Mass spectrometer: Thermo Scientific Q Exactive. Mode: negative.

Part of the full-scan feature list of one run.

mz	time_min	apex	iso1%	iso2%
156.023	12.97	8.4e4	-	-
141.070	12.98	1.1e5	-	-
143.991	12.99	1.6e5	-	-
243.092	12.99	9.3e4	-	-
99.006	13.01	3.0e5	-	-
224.023	13.01	1.8e5	-	-
359.124	13.01	9.4e4	-	-
131.046	13.05	8.2e4	-	-
253.086	13.08	1.7e5	-	-
114.936	13.08	9.8e4	-	-
220.028	13.08	8.6e4	-	-
141.070	13.10	1.2e5	-	-
292.080	13.10	1.1e5	-	-
273.052	13.14	2.1e5	-	-
166.996	13.14	1.9e5	-	-
229.991	13.14	1.8e5	-	-
227.936	13.14	1.2e5	-	-
248.999	13.14	8.2e4	-	-
207.080	13.14	8.0e4	-	-
78.035	13.14	8.0e4	-	-
269.002	13.17	2.4e5	-	-
202.072	13.17	1.0e5	-	-
142.020	13.19	4.6e5	-	-
167.997	13.21	4.8e5	-	-
348.087	13.21	2.5e5	10	-
170.046	13.21	1.7e5	-	-
144.960	13.21	1.2e5	-	-
118.014	13.23	1.5e5	-	-
140.964	13.23	1.3e5	-	-
83.025	13.25	7.4e5	-	-
108.012	13.25	7.2e5	-	-
278.000	13.25	5.5e5	-	-
320.047	13.25	2.8e5	-	-
145.070	13.27	1.1e5	-	-
88.040	13.30	6.8e5	-	-
114.936	13.30	1.9e5	-	-
385.130	13.30	1.4e5	-	-
141.070	13.30	1.3e5	-	-
151.018	13.30	8.3e4	-	-
425.123	13.30	7.8e4	-	-
200.054	13.33	6.3e5	8	-
72.009	13.36	6.9e5	-	-
259.091	13.36	6.0e5	11	-
115.040	13.36	4.7e5	-	-
118.010	13.36	4.3e5	-	-
304.134	13.36	4.0e5	-	-
145.050	13.36	3.0e5	-	-
334.063	13.36	1.9e5	-	-
273.052	13.36	1.9e5	-	-
374.094	13.36	9.4e4	-	-
125.900	13.36	9.1e4	-	-
292.016	13.39	2.8e5	-	-
123.902	13.39	2.5e5	-	-
119.976	13.39	1.7e5	-	-
136.051	13.39	1.6e5	-	-
398.123	13.39	1.6e5	17	-
202.072	13.39	1.5e5	-	-
119.048	13.39	1.1e5	-	-
359.124	13.39	1.0e5	-	-
158.043	13.39	7.9e4	-	-
114.936	13.41	1.9e5	-	-
356.171	13.41	1.2e5	-	-
249.016	13.41	1.1e5	-	-
308.098	13.41	1.1e5	-	-
260.062	13.41	1.1e5	-	-
247.990	13.41	1.0e5	-	-
231.098	13.41	9.8e4	-	-
143.021	13.41	8.8e4	-	-
305.078	13.41	7.9e4	-	-
100.040	13.43	1.6e5	-	-
236.953	13.43	1.1e5	-	-
225.016	13.43	9.5e4	-	-
273.034	13.43	8.2e4	-	-
290.124	13.45	1.1e5	-	-
207.073	13.45	9.0e4	-	-
170.045	13.47	2.7e5	-	-
231.023	13.47	2.5e5	-	-
99.009	13.47	1.9e5	-	-
111.020	13.47	1.8e5	-	-
286.124	13.47	1.8e5	-	-
287.086	13.47	1.3e5	-	-
171.066	13.47	1.2e5	-	-
201.071	13.49	6.3e5	-	-
302.045	13.49	4.1e5	12	-
212.092	13.49	3.9e5	10	-
145.989	13.49	3.1e5	-	-
256.082	13.49	2.8e5	-	-
118.091	13.49	2.3e5	-	-
138.970	13.49	1.1e5	-	-
209.041	13.49	1.0e5	-	-
337.062	13.49	9.9e4	-	-
140.962	13.49	9.9e4	-	-
277.049	13.49	9.7e4	-	-
218.067	13.49	9.0e4	-	-
86.024	13.49	9.0e4	-	-
286.068	13.49	8.3e4	-	-
497.093	13.49	8.1e4	-	-
784.149	13.51	6.3e5	31	7
174.040	13.51	3.2e5	-	-
262.093	13.51	2.7e5	-	-
